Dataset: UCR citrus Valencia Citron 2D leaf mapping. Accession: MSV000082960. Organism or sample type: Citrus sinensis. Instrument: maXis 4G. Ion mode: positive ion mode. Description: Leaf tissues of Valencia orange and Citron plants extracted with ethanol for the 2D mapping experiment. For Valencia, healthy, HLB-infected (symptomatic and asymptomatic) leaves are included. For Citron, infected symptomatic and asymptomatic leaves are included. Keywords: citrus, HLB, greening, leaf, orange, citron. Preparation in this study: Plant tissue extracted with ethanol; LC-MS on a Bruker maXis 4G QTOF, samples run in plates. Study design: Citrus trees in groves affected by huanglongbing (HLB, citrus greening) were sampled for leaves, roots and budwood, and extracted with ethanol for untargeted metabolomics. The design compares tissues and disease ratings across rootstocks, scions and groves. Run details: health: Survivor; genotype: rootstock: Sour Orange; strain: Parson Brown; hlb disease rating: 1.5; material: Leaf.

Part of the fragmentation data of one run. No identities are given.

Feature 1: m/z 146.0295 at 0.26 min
84.0468 21
85.0245 12
86.9918 7
88.0406 16
97.0297 8
101.0748 7
102.0532 27
127.0341 8
130.0491 100
131.0550 8

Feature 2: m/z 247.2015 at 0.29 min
95.0133 3
104.1074 100
105.1110 3
128.0333 3
138.0533 3
156.0341 3
164.0325 3
174.0406 18
203.0051 3
247.2046 10

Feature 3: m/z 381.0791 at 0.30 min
116.0694 7
129.0168 9
147.0311 8
151.0422 7
212.0306 9
215.0197 8
287.0535 8
288.0820 7
295.0407 8
381.0795 100

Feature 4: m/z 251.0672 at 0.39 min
136.0595 13
146.0594 10
186.0157 9
213.9940 9
215.0464 9
227.9725 12
229.0818 14
234.9445 15
235.9859 16
251.0691 100

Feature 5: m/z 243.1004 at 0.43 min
131.0474 59
155.0836 14
159.0417 12
173.0642 15
175.0414 12
189.0544 100
203.0679 12
228.0796 12
229.0846 16
243.1039 70

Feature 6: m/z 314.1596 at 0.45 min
121.0621 71
149.0614 100
151.1497 14
154.0511 15
228.0831 12
273.0124 18
284.0461 13
284.2746 15
294.9219 17
314.1628 82

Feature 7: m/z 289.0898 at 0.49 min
157.9736 10
175.0442 11
203.0542 43
211.0468 11
229.0844 27
249.8206 10
251.0684 16
269.0645 10
269.0809 12
289.0910 100

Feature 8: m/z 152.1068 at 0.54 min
104.0498 3
105.0450 4
121.0658 100
130.0214 7
135.9399 5
146.0285 15
152.1047 74

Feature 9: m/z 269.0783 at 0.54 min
105.0545 10
136.0610 100
137.0641 13
145.0491 10
191.9612 6
192.9848 6
216.9818 8
222.9358 6
249.0277 6
266.0801 6

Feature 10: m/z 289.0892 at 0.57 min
127.0367 8
129.0941 7
189.0568 7
203.0510 30
229.0911 13
243.1053 13
251.0688 9
264.9129 8
275.0805 8
289.0867 100

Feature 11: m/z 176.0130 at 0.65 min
97.0045 21
124.9999 25
132.0061 28
133.1034 28
147.0353 27
156.9631 71
158.0020 100
158.9680 22
159.9757 25
163.9649 38

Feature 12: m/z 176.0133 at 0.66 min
84.9562 33
122.0013 28
125.0025 72
144.0756 27
147.0457 53
149.0106 40
152.0069 39
157.0184 33
158.0075 100
158.9907 41

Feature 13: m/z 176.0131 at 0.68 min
102.9695 26
116.9322 30
125.0015 50
150.0136 23
155.0249 35
156.9709 51
157.9982 100
160.0744 66
174.2108 34
176.0152 91

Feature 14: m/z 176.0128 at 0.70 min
106.9918 91
124.9596 79
125.0051 88
130.0088 79
133.9670 79
134.9955 100
147.0476 94
148.9510 97
160.0740 85
176.0091 79

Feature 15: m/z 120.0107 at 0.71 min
78.9841 15
91.0532 10
96.9968 27
115.0015 8
117.0040 5
120.0104 100

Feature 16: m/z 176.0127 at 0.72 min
128.9847 20
132.1007 29
134.9386 23
149.0292 24
152.9552 23
156.9183 24
156.9696 66
158.0054 100
163.9986 21
176.0124 67

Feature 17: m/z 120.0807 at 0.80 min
78.9878 14
84.9590 4
91.0564 7
93.0655 3
96.9961 18
97.9963 6
102.0531 5
115.0046 7
120.0787 100

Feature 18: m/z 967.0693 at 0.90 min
175.9905 3
243.1664 3
677.9777 5
693.7627 4
782.5584 3
789.9921 11
921.8066 5
922.0095 100
923.0181 16
924.0099 4

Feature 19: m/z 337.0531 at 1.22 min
105.0338 3
145.0499 3
163.0369 3
306.0613 2
306.9787 2
308.9051 2
312.0612 2
319.0429 3
321.1389 3
337.0527 100

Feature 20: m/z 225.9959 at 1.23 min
147.0440 33
159.0443 46
175.0376 100
177.0553 22
184.9707 29
192.9956 19
202.0855 21
207.9823 29
216.0162 22
225.9955 43

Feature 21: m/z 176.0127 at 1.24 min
100.9884 80
102.9714 60
130.0104 100
132.0028 60
134.0381 38
138.9608 50
156.9720 73
172.9688 75
176.0163 80

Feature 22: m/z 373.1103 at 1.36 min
105.0335 19
119.0476 10
143.0007 10
147.0419 21
239.0675 10
327.1609 10
328.1577 9
329.1187 17
371.1703 22
373.1135 100

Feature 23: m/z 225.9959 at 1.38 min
105.0327 85
113.9627 51
131.0472 83
141.0704 44
155.9734 48
174.9837 46
175.0454 58
177.0113 36
184.9696 100
214.0591 44

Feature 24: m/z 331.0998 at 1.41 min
105.0334 62
106.0370 14
147.0427 8
177.0525 8
191.0694 11
279.0740 8
297.0620 9
311.1129 39
321.0818 10
331.1017 100

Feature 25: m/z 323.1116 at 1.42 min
105.0318 6
119.0876 5
162.0539 100
231.0540 4
236.9146 4
249.0633 6
250.1071 4
281.0779 7
301.0646 4
323.1098 21

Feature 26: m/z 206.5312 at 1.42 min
83.0504 13
105.0339 100
116.9854 11
142.9984 16
158.9699 11
177.0138 13
177.0554 11
178.0508 17
188.0321 12
192.9936 10

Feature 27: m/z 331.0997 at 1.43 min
105.0336 100
111.0052 8
149.0586 15
215.0231 11
251.0849 13
279.0459 13
297.0680 9
311.1111 10
312.1360 10
331.0964 21

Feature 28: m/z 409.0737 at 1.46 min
117.0329 10
145.0290 18
147.0433 8
162.0522 7
177.0532 62
179.0065 8
199.0362 32
233.0261 29
386.4341 6
409.0783 100

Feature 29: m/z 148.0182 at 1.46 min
91.0545 25
97.0074 39
119.0471 100
122.0154 19
123.9645 23
129.0368 34
130.0096 55
132.1012 31
148.0213 44

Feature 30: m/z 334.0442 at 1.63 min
105.0329 100
106.0352 8
149.0596 28
150.0647 10
215.0224 10
267.0016 8
294.9227 9
297.0625 42
304.0529 9
312.9202 10

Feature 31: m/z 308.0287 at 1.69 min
105.0321 19
177.0518 34
193.0499 56
201.0084 22
267.0066 18
270.0639 18
279.0632 100
285.0202 25
288.2620 18
306.1378 95

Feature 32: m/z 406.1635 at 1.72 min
145.0290 16
146.0317 9
162.0209 13
177.0534 100
178.0620 9
199.0323 10
233.0256 15
259.1101 14
262.1135 8
406.1606 18

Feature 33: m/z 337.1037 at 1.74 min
97.0322 4
200.0455 4
229.0889 4
266.0606 4
269.9245 5
277.0360 6
303.0751 5
308.0407 10
312.9312 6
337.1065 100

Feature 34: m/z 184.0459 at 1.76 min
97.9694 19
113.9632 17
131.9775 15
141.9326 9
141.9569 16
159.9681 100
160.9704 10
161.0399 13
172.9566 12
177.9853 15

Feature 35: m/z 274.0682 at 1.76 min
119.0502 10
177.0550 9
185.0333 9
187.0752 10
211.9619 9
216.9451 12
243.0036 10
252.9554 18
257.9637 11
274.0657 100

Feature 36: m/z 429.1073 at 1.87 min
179.0350 10
253.1121 46
271.1227 64
279.0916 15
297.0994 32
313.1320 11
315.1100 100
316.1140 15
333.1234 10
343.1011 10

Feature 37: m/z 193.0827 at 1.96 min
116.9332 8
116.9874 7
134.0740 8
151.9503 7
164.9871 7
177.0530 8
178.9756 7
179.0463 8
184.0481 8
193.0842 100

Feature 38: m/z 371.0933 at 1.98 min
115.0363 12
177.0524 16
205.9584 11
207.0647 19
208.0626 10
239.0508 10
271.0423 17
354.9850 11
366.0397 10
371.0974 100

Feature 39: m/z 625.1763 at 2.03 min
355.0808 43
367.0831 34
385.0974 26
409.0905 44
421.0871 26
451.0992 25
487.1212 34
607.1636 70
622.0284 95
625.1813 100

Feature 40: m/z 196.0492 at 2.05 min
111.0436 21
129.0187 19
152.0310 30
161.0380 100
170.0311 22
171.0138 19
173.0144 23
174.9858 37
179.0437 20
193.0591 45

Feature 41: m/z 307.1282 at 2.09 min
160.0087 9
175.0183 13
176.9620 10
178.0846 12
203.0651 10
253.0557 10
260.1020 11
265.1143 11
293.9232 11
307.1287 100

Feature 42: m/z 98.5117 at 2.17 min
87.0056 100
96.0109 26
98.5123 63

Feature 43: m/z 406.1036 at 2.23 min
84.9625 14
129.0527 22
303.0252 16
303.1116 14
326.0630 15
333.0615 25
361.1375 21
377.0590 17
395.0646 21
406.1030 100

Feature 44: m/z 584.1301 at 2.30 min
284.0635 15
313.0647 49
337.0763 18
369.0279 24
387.0402 58
415.0981 20
437.0904 28
455.0929 43
565.1552 25
584.1276 100

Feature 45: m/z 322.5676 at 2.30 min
115.0406 15
116.9851 15
254.0438 32
281.0764 39
283.0562 15
290.0847 15
299.0883 14
311.0624 99
313.0710 16
320.0658 100

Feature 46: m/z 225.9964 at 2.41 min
158.9960 10
174.9785 8
175.0384 25
184.9695 100
187.0387 14
202.9778 29
204.9711 9
207.9847 65
208.9889 10
225.9989 46

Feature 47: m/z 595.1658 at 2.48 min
287.0570 13
313.0704 24
337.1087 12
339.0941 10
343.0797 81
344.0860 14
367.0804 15
445.1150 28
463.1226 44
595.1697 100

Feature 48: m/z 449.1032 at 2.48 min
85.0279 35
121.1028 50
129.0547 34
153.0166 49
177.0555 34
295.0517 34
367.0642 26
377.0713 32
395.0634 41
449.1039 100

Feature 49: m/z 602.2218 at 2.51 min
234.1136 55
243.1754 12
337.1027 11
345.2433 23
396.1672 17
433.0208 12
555.1422 8
558.0609 16
599.2496 11
602.2205 100

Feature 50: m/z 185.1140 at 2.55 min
117.9744 11
133.9801 13
138.0312 11
142.9679 17
152.0308 12
161.0405 14
170.0441 18
179.0560 16
182.0483 31
185.1154 100

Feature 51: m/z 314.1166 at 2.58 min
97.9933 27
149.0613 100
150.9699 18
213.0795 17
250.0987 17
253.2097 17
266.0714 15
269.9803 15
281.0655 15
294.9203 17

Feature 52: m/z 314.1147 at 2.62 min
149.0604 100
151.0416 26
177.0568 27
206.0832 15
237.0413 16
270.9295 15
273.0845 34
281.0564 16
294.1190 16
312.1180 21

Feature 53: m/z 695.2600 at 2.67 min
263.0961 16
281.1080 37
299.1167 100
317.1264 67
341.1286 17
385.1137 22
471.1148 29
505.2450 36
523.2641 26
695.2555 20

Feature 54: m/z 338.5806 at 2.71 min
98.9754 13
103.0286 13
177.0524 18
219.0149 16
222.0303 13
271.0598 100
272.0672 14
310.0694 23
318.0673 29
320.9403 12

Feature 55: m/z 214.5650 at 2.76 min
83.0510 62
83.0846 42
125.9894 27
155.0913 25
161.0111 27
181.0615 51
182.0754 31
193.0588 75
203.0594 100
204.8309 25

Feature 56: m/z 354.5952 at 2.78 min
153.0171 57
177.0033 15
177.0543 41
219.0190 15
303.0896 100
309.0056 14
325.0739 50
333.0715 14
334.0835 44
343.0845 94

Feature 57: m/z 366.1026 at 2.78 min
153.0178 33
177.0554 25
203.0232 9
219.0165 10
237.0282 12
301.0695 15
303.0860 45
325.0752 52
334.0798 58
343.0865 100

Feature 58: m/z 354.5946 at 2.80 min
153.0165 22
177.0548 74
203.0241 30
260.0314 21
301.0745 24
303.0873 77
325.0859 30
334.0822 74
343.0863 100
344.0932 29

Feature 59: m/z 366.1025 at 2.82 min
153.0188 25
175.0365 12
177.0543 24
207.0654 41
237.0297 11
301.0681 18
303.0858 37
325.0758 70
334.0821 59
343.0856 100

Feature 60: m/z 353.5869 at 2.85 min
143.0038 17
201.0100 28
237.0282 16
286.0427 19
301.0739 100
302.0745 23
325.0829 19
333.0692 48
334.0796 20
349.0605 25

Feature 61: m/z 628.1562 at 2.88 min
301.0690 100
302.0697 16
303.0898 11
323.2602 13
341.2700 11
375.0403 13
393.0522 11
463.1198 12
609.1820 22
628.1610 16

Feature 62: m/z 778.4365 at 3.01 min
177.0557 1
212.1339 2
229.0817 1
237.1324 2
306.1926 2
334.1852 2
662.3813 1
750.4417 1
751.4473 2
778.4386 100

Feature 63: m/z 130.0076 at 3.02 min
78.9955 41
97.0071 66
103.9958 97
104.0302 41
113.9635 75
116.0021 45
117.0446 62
118.0074 89
125.0030 48
130.0079 100

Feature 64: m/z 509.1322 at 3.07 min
207.0626 35
281.0789 31
299.0934 8
307.1258 12
395.0716 11
473.2161 12
494.1759 100
495.1794 23
496.1961 9
509.1295 39

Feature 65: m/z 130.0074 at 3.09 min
78.9999 40
90.9048 30
97.0072 100
106.9916 25
108.9128 23
113.9645 23
120.0265 21
121.8837 10
124.9927 21
130.0048 64

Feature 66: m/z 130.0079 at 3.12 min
77.0343 19
78.9984 78
97.0068 89
110.9767 34
113.9637 32
116.9310 59
120.0241 29
127.0101 49
130.0047 100

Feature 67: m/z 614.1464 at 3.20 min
177.0546 39
189.0556 30
207.0635 61
249.0377 51
273.0617 52
274.0654 31
289.0542 51
303.0871 29
580.1462 43
614.1551 100

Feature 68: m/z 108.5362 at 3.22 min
81.0156 22
82.9972 30
87.0051 100
96.0083 29
105.0160 28

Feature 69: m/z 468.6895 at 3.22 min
133.0350 17
165.0633 16
243.0577 15
264.9812 14
305.1581 15
420.0922 15
454.6999 17
460.6902 18
466.1355 24
468.6849 100

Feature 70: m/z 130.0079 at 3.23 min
84.9593 21
86.0162 24
87.0452 24
97.0018 10
106.9895 19
113.9610 9
120.0042 12
125.0041 16
127.0148 57
130.0091 100

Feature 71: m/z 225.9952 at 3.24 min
147.0415 34
158.0697 33
173.0621 35
175.0381 100
184.9675 97
187.0371 28
202.9779 22
214.0537 22
222.0665 23
225.9968 26

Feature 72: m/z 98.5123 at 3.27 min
82.9987 22
87.0047 100
96.0104 36

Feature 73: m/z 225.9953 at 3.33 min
147.0439 31
159.0434 30
175.0393 30
184.9706 100
185.9570 26
186.0676 37
187.0365 50
193.0551 26
202.0545 32
225.9986 28

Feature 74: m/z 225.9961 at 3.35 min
156.9736 33
159.0474 45
174.9871 25
175.0371 49
184.9674 100
185.9725 35
187.0371 29
195.0536 29
202.7781 28
202.9818 26

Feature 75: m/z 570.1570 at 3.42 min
131.0463 15
147.0444 64
172.0218 15
177.0304 14
226.0519 39
275.0506 25
345.2363 18
404.0952 100
405.1064 28
552.1447 74

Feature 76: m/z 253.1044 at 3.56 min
123.0414 85
137.0552 42
164.0816 20
179.0672 62
209.0149 20
212.9613 20
220.9851 16
234.9493 22
248.9917 15
253.1040 100

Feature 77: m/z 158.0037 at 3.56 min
106.9896 56
107.9505 8
117.9369 10
124.9739 10
125.0025 100
133.9780 24
136.9676 9
141.9523 9
142.9857 78
158.0004 46

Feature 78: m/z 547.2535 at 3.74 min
143.0835 22
160.1206 20
169.1033 22
183.1238 24
197.1362 19
217.1165 22
281.1599 25
423.2096 27
469.2254 100
547.2463 26

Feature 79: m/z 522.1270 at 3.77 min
199.1447 12
231.0513 14
265.0887 13
266.0879 13
274.0690 100
275.0742 20
294.9240 11
498.4940 34
519.0076 12
522.1225 90

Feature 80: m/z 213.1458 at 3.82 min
81.0544 15
97.0620 11
99.9887 12
117.9986 12
124.9737 11
133.9828 38
143.9952 14
163.9603 12
170.0455 11
213.1458 100

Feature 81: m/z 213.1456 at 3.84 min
83.0253 5
84.9564 11
96.9937 5
125.9851 7
133.9785 4
143.9955 11
153.0161 5
158.0688 4
170.0378 14
213.1426 100

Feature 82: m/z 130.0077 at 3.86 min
86.0191 29
88.9804 15
97.0079 100
103.9971 41
106.9935 85
113.9637 32
118.0058 39
130.0094 42

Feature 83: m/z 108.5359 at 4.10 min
87.0034 74
96.0055 97
105.0131 100

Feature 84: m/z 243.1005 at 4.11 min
131.0511 25
159.0433 11
175.0392 13
183.0417 8
187.0360 13
189.0553 41
201.0558 23
228.0238 9
233.9252 8
243.0992 100

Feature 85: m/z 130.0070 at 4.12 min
88.9809 37
97.0080 20
102.0130 18
106.9764 17
111.0227 29
120.0283 11
125.0008 46
127.0095 61
130.0084 100

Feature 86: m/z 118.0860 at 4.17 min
117.0738 6
117.9828 10
118.0432 10
118.0874 100

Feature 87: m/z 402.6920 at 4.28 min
130.0625 22
232.1278 7
235.0968 8
247.0546 7
326.6660 9
352.6619 8
353.0046 7
380.6648 7
388.6932 7
402.6895 100

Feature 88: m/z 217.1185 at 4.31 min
170.0414 37
179.0325 9
180.0082 9
182.0523 10
184.0524 9
185.0563 10
193.0100 18
193.0566 69
197.0140 9
217.1189 100

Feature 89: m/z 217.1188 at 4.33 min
139.0557 9
161.0370 9
163.1997 9
170.0403 12
176.9357 9
184.0483 31
193.0541 21
202.0659 13
213.9434 10
217.1220 100

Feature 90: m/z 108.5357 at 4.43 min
87.0036 25
96.0077 11
97.5163 10
98.5127 100
105.0129 11
105.4977 4

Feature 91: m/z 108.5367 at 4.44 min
87.0032 23
95.0142 14
96.0099 26
97.5172 32
98.5111 100
98.6973 5

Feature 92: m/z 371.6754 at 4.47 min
207.1077 5
208.0908 4
213.0540 11
274.8955 6
328.1506 8
340.6607 10
349.6562 8
350.1674 5
360.3696 6
371.6779 100

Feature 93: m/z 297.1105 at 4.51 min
165.1614 11
200.9402 11
217.0868 11
248.0518 10
250.9435 14
251.0949 10
252.9321 12
274.0825 11
282.0810 10
297.1091 100

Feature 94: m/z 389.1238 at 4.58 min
183.0296 16
211.0231 10
266.0702 9
313.0648 12
316.0529 14
344.0484 18
359.0772 88
360.0752 17
374.1007 30
389.1249 100

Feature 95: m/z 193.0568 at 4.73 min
129.0710 14
134.0194 13
134.9261 14
142.0467 13
161.0217 22
161.0364 26
162.0367 13
170.0416 100
179.0478 67
193.0544 15

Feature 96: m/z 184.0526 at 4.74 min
97.9689 32
129.0304 21
141.9575 100
153.0553 20
159.9682 75
170.0393 55
174.9714 21
177.9771 32
179.0406 34
184.0498 23

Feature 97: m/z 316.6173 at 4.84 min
149.0595 18
195.0569 5
212.0822 5
228.0809 6
264.0816 5
273.0849 8
282.0935 100
291.0975 10
294.1033 22
305.1060 6

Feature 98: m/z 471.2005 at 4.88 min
85.0310 14
161.0342 18
161.0591 22
162.0633 17
177.0917 13
347.0202 18
425.1892 51
427.2081 35
453.1978 14
471.2057 100

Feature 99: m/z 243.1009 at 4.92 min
173.0549 37
178.0737 36
188.0643 71
189.0549 51
190.0190 35
201.0505 100
212.0838 55
215.0726 37
231.0508 46
231.2619 41

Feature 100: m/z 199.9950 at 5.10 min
115.0571 21
145.0675 35
158.0036 100
171.1160 28
176.0087 33
176.9822 62
185.0496 21
192.9836 22
194.9853 20
199.9947 35

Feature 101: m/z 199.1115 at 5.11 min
157.0663 23
169.0677 9
171.0810 10
174.9732 100
176.0124 12
176.9790 14
177.0242 11
184.0917 19
192.9855 10
199.1098 81

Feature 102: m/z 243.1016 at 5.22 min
128.9022 14
131.0477 35
187.0461 15
188.0421 15
189.0552 100
190.0177 17
194.0544 14
201.0560 26
212.9153 18
243.1031 93

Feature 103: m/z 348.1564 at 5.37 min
105.0347 5
189.0574 5
229.0795 7
258.8886 6
259.2067 6
320.9095 6
330.3872 6
331.0493 7
346.1365 6
348.1587 100

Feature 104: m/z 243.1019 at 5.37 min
128.0605 12
131.0473 16
159.0400 11
173.0602 21
188.0768 18
189.0562 78
201.0566 15
227.0631 11
229.0833 25
243.1032 100

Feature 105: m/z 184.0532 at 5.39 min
141.9600 11
155.0840 12
156.0964 7
159.9693 9
161.0346 28
170.0414 100
173.0475 8
179.0462 77
182.0522 39
184.0516 25

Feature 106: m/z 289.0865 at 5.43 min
185.0593 9
213.0550 9
229.0862 29
251.0693 19
257.0631 14
266.0719 33
269.0774 8
275.0755 100
276.0786 10
287.0835 6

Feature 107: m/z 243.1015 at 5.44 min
130.0910 6
131.0494 28
173.0591 10
175.0422 24
185.0628 8
189.0518 52
201.0536 28
212.0786 7
229.0828 11
243.0995 100

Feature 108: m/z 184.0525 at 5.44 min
129.0704 11
131.9745 8
152.0298 35
159.9650 16
161.0354 94
170.0421 100
173.0489 14
179.0474 56
182.0537 26
184.0525 14

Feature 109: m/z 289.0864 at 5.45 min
229.0861 28
248.0607 8
251.0691 11
257.0653 25
266.0700 81
267.0745 6
275.0754 100
276.0745 7
278.0797 7
287.0861 7

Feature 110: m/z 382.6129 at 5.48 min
211.0749 7
229.0851 18
257.0647 28
266.0702 85
275.0752 38
303.0546 22
362.0997 16
371.1053 100
372.1093 8
380.1099 33

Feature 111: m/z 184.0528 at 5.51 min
128.0595 8
133.0439 21
152.0303 16
157.0656 6
161.0361 50
170.0411 100
173.0427 13
179.0462 33
182.0534 15
184.0528 13

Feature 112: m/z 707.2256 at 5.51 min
251.0678 100
252.0714 14
257.0634 8
266.0693 12
269.0784 31
371.1054 26
380.1109 7
476.1387 35
477.1437 11
479.1468 23

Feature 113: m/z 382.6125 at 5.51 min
175.0380 12
211.0779 10
229.0855 18
257.0634 30
266.0679 63
275.0755 40
303.0551 22
371.1053 100
372.1092 14
380.1089 38

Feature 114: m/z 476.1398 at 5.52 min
229.0826 12
251.0669 100
252.0702 11
257.0676 6
266.0722 9
269.0784 35
303.0550 6
371.1047 12
380.1084 4
476.1345 4

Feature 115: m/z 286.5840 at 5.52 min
211.0751 8
229.0857 21
230.0781 7
248.0580 7
257.0596 18
266.0693 72
268.8690 6
274.0521 8
275.0765 100
278.0789 8

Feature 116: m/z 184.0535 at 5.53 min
131.9756 16
141.9588 28
152.0311 15
159.9715 29
161.0364 51
170.0412 100
172.9630 19
173.0465 18
179.0439 57
182.0506 22

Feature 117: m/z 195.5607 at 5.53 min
133.0434 7
135.0427 12
152.0288 27
161.0358 59
165.0725 8
170.0421 100
179.0477 45
182.0504 21
184.0501 13
193.0541 54

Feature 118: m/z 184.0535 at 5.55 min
97.9727 22
113.9656 13
133.9830 22
148.1031 19
159.9653 19
160.0282 12
161.0349 79
170.0412 100
179.0426 41
182.0475 20
